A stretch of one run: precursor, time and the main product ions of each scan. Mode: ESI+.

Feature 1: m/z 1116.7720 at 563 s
>30%: 569.3801, 570.3874. 10-30%: 226.9499. <10%: 430.9196, 457.2522, 488.8098, 566.8924, 571.3926, 611.4222, 702.8659, 770.8497, 838.9047, 1047.6696, 1051.2931.

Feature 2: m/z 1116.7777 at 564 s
>30%: 569.3813, 570.3839. 10-30%: 226.9524, 362.9233. <10%: 430.9160, 430.9751, 566.8834, 571.3831, 612.4093, 787.1833, 952.6156, 1021.6719, 1069.8241, 1113.7206.

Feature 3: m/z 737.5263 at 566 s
>30%: 226.9513. 10-30%: 158.9630, 277.1702, 327.1939, 362.9252, 363.9365, 397.2368, 430.9139, 431.9122, 571.3813, 634.8719, 712.1474, 722.8310, 735.4843.

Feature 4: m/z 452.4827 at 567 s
>30%: 452.4828. <10%: 158.9639, 182.1862, 226.9573, 228.2315, 251.9403, 256.2664, 259.0245, 317.8897, 370.8161, 372.8271, 397.2166, 407.1430, 412.7604.

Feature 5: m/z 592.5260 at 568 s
>30%: 592.5272. 10-30%: 226.9561, 589.3401, 590.4130, 590.4664, 590.5276. <10%: 158.9711, 320.8875, 321.3368, 329.1976, 553.4473, 589.3760, 589.4215, 590.2562.

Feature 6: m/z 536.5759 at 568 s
>30%: 536.5746. 10-30%: 284.2922, 533.4377. <10%: 132.9902, 228.9543, 230.9310, 268.2988, 270.3068, 283.3168, 301.2119, 425.1310, 446.2333, 533.1769, 534.5931.

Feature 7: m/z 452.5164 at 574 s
>30%: 452.5206. 10-30%: 259.0292, 450.2596. <10%: 183.0080, 189.0111, 190.9753, 227.9566, 261.0376, 270.9865, 297.2918, 339.3403, 352.1182, 371.1582, 450.8721.

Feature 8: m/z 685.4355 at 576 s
>30%: 685.4338. 10-30%: 200.9563, 226.9514, 682.7263, 683.5148. <10%: 169.0817, 227.9595, 285.2530, 299.2083, 311.2843, 383.2650, 424.2573, 569.3927, 652.4161.

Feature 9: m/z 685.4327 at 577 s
>30%: 685.4358. 10-30%: 226.9513, 329.1659, 362.9252. <10%: 185.1343, 195.0922, 220.9077, 233.1174, 243.9397, 379.9200, 402.2582, 517.3775, 682.4128, 683.5058.

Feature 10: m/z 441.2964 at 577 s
>30%: 441.2971. 10-30%: 158.9664, 315.1667, 371.1560, 438.4610, 438.4991. <10%: 226.9475, 329.2670, 341.2008, 386.8449, 439.3164, 439.4946.

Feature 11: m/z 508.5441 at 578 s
>30%: 508.5431. 10-30%: 256.2630, 284.2958. <10%: 114.1303, 242.2876, 257.2711, 258.2649, 268.2982, 285.2955, 306.8993, 308.9843, 381.9265, 506.5088, 506.5517.

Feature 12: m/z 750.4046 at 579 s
>30%: 709.3751, 710.3816, 711.3796. 10-30%: 362.9252, 746.8512, 747.8506, 750.3995. <10%: 226.9520, 430.9026, 566.8772, 693.3463, 695.3593, 712.3715, 747.5367.

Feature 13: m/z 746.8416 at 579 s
>30%: 709.3763, 710.3796. 10-30%: 200.9524, 226.9557, 694.3428, 711.3789, 746.8463. <10%: 139.9104, 158.9707, 180.0694, 331.2889, 681.0067, 709.5088, 744.8198.

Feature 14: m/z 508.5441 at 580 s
>30%: 508.5427. <10%: 144.1415, 226.9487, 242.2748, 252.1598, 256.2605, 257.2648, 285.2987, 306.9440, 312.3549, 441.2973, 443.3016, 456.5105, 506.5331.

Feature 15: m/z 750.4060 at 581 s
>30%: 709.3762, 710.3803, 711.3768. 10-30%: 712.3781. <10%: 226.9503, 430.9116, 654.3287, 693.3406, 694.3389, 713.3754, 714.3856, 746.8381, 747.8431, 750.4036.

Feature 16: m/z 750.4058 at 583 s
>30%: 709.3760, 710.3807, 711.3763. 10-30%: 712.3778. <10%: 226.9529, 362.9233, 693.3422, 694.3478, 695.3436, 713.3768, 746.8550, 747.8447, 748.8470, 750.4023.

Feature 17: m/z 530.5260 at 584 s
>30%: 530.5258. 10-30%: 226.9505. <10%: 90.9752, 158.9645, 249.1547, 284.9404, 294.9449, 362.9243, 364.9278, 430.9146, 431.9288, 527.5115, 528.2843, 528.5508.

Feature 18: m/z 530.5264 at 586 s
>30%: 530.5283. 10-30%: 226.9527. <10%: 130.0374, 158.9641, 170.0959, 172.1188, 230.1646, 263.1255, 362.9264, 391.9318, 430.9064, 497.3229, 526.8528, 528.5466.

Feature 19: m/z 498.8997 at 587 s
>30%: 226.9509. 10-30%: 158.9653, 227.9568, 362.9262, 430.9153, 495.5711, 496.5750, 497.3146. <10%: 294.9419, 320.8598, 363.9228, 495.8387, 496.5425, 496.8345.

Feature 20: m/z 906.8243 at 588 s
>30%: 226.9523, 362.9259, 430.9159, 498.9049, 702.8647, 770.8558, 838.8479, 839.4920. 10-30%: 294.9414, 566.8843, 634.8794, 840.4948, 841.4977, 906.8283.

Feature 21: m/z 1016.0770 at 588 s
>30%: 508.5486, 509.5503. 10-30%: 158.9611, 226.9518, 466.5374. <10%: 248.1012, 272.9818, 375.2410, 487.3946, 510.5494, 608.8695, 744.8645, 880.8004, 983.8283.

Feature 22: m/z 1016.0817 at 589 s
>30%: 508.5438, 509.5469, 510.5477. 10-30%: 226.9492, 268.9641, 466.5368, 511.5617. <10%: 200.9449, 294.9360, 310.9191, 386.9261, 522.7181, 796.7587, 840.8463.

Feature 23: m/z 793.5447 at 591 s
>30%: 363.2125, 417.2947, 793.5404. 10-30%: 158.9653, 226.9505, 243.9396, 362.9272, 364.2147, 418.2948, 430.9120, 435.3058, 508.5424, 709.3783. <10%: 498.8945.

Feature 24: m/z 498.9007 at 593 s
>30%: 226.9506. 10-30%: 158.9630, 227.9531, 362.9222, 495.5682. <10%: 90.9827, 228.9541, 271.2928, 294.9372, 430.9028, 496.3215, 496.5673, 496.8248, 497.3317.

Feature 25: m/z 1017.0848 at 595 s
>30%: 508.5439, 509.5477. 10-30%: 226.9533, 362.9249, 430.9111, 466.5331, 510.5490, 812.8504, 877.9253. <10%: 387.0447, 472.9365, 493.5739, 509.6519, 522.6042.

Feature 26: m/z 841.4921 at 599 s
>30%: 226.9513, 430.9114, 566.8865, 583.2471, 584.2584, 839.4916, 841.4998. 10-30%: 158.9666, 227.9515, 362.9265, 634.8784, 702.8697, 770.8587, 838.8350.

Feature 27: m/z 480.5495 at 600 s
>30%: 480.5494. 10-30%: 226.9521, 441.2981, 478.5391. <10%: 181.1778, 207.1405, 226.2684, 228.2600, 243.9408, 294.9456, 352.9029, 354.9020, 362.9351, 475.3387.

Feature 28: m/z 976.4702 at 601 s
>30%: 226.9520, 362.9253, 430.9143, 466.5384, 702.8636, 839.4866. 10-30%: 363.9403, 467.5406, 566.8978, 703.8655, 770.8568, 838.8395, 840.4932, 929.4650.

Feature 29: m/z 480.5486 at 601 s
>30%: 480.5473. 10-30%: 441.2913. <10%: 107.9609, 242.2974, 251.1283, 254.2795, 256.2701, 271.8901, 276.9410, 277.9148, 312.8663, 409.4139, 464.4952, 478.5254.

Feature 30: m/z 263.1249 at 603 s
>30%: 261.1301, 263.1242. 10-30%: 242.8741. <10%: 149.0992, 173.0880, 219.8553, 220.1003, 225.1307, 241.1279, 251.0402, 252.8693, 260.2845, 261.0286, 261.1940.

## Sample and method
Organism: Cyanobacteria
Mass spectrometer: maXis
Preparation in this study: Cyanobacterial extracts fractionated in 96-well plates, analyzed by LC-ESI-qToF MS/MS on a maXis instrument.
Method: LC-ESI-qToF MS/MS, maXis
Data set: Cyanobacteria
MassIVE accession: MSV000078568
